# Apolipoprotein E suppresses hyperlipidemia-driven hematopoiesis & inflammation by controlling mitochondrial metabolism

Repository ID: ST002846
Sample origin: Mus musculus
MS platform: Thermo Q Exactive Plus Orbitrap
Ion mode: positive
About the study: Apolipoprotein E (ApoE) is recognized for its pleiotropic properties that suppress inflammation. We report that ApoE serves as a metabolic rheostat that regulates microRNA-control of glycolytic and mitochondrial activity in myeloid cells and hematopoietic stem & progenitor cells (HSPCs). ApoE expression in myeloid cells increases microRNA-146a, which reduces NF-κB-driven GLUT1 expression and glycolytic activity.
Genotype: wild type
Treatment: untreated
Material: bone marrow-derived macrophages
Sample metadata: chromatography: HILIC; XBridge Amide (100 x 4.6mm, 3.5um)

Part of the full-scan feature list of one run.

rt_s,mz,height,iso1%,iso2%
419,199.1802,3.8e5,-,-
419,96.0555,5.5e4,-,-
419,112.0616,4.5e4,-,-
421,146.1173,5.9e4,-,-
421,754.4380,5.2e4,-,-
422,185.1646,6.1e5,9,-
422,528.1795,6.1e4,-,-
424,729.9997,9.9e4,-,-
426,244.1541,1.6e5,-,-
426,108.0573,9.8e4,-,-
426,126.0773,9.3e4,-,-
426,300.2013,7.9e4,-,-
426,370.2427,7.5e4,-,-
426,256.1752,7.4e4,-,-
426,125.0820,7.2e4,-,-
426,326.2168,7.1e4,-,-
426,344.2275,6.9e4,-,-
426,212.1491,4.9e4,-,-
428,240.1439,3.1e5,-,-
428,170.1285,1.8e5,-,-
428,223.1174,6.5e4,-,-
428,73.0760,4.5e4,-,-
431,118.1225,7.3e5,-,-
431,138.0912,1.8e5,-,-
431,198.1599,9.2e4,-,-
433,144.9820,1.3e6,-,-
435,99.0916,6.8e4,-,-
436,134.1174,7.8e5,-,-
436,152.1069,8.0e4,-,-
436,715.1133,5.3e4,-,-
438,130.0974,2.6e5,-,-
438,735.9912,2.1e5,-,-
438,716.0231,1.5e5,-,-
438,718.0200,1.4e5,-,-
438,711.1323,1.0e5,-,-
438,878.0627,7.6e4,-,-
440,733.9944,2.4e5,-,-
440,731.9976,1.9e5,-,-
440,420.5499,9.5e4,-,-
440,166.0774,8.2e4,-,-
